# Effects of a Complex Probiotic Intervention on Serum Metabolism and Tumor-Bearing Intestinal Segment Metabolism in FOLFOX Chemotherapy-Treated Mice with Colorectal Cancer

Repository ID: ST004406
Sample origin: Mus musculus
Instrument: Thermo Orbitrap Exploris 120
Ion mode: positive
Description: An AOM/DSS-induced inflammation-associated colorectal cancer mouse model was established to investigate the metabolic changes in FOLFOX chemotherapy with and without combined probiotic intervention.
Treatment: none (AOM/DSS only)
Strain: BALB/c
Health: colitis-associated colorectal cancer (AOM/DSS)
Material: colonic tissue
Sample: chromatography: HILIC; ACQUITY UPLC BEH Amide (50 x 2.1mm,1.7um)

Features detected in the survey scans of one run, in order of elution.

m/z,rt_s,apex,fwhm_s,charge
482.324,85,1.0e5,4,-
137.069,85,9.3e4,3,-
438.357,85,1.7e5,5,-
362.120,85,1.6e5,3,-
263.037,85,9.9e4,15,-
226.082,86,1.4e6,4,1
162.066,86,6.1e5,32,-
353.232,86,5.2e5,5,1
291.049,86,4.8e5,5,-
442.389,86,4.3e5,5,1
275.075,86,3.1e5,5,-
474.358,86,3.0e5,6,1
264.038,86,2.9e5,5,-
248.064,86,2.9e5,5,-
409.198,86,2.0e5,6,-
393.224,86,2.0e5,5,-
416.300,86,1.2e5,4,-
253.093,86,9.2e4,3,-
327.106,87,1.6e5,5,-
289.150,87,2.4e5,5,-
311.132,87,1.5e5,5,-
381.224,87,1.2e5,5,-
112.087,87,1.0e5,22,-
302.088,88,1.2e6,27,1
470.326,88,5.4e5,4,1
96.922,88,4.3e5,21,-
112.896,88,3.9e5,21,-
494.361,88,1.3e5,5,-
331.161,88,1.1e5,5,-
305.028,88,1.1e5,25,-
258.023,88,1.0e5,4,-
181.899,88,9.0e4,11,-
306.965,89,4.3e5,5,-
220.044,89,3.2e5,4,-
264.053,89,3.2e5,5,-
334.100,89,3.1e5,4,-
290.991,89,2.6e5,5,-
156.040,89,2.6e5,4,-
203.015,89,2.3e5,4,-
322.938,89,1.8e5,5,-
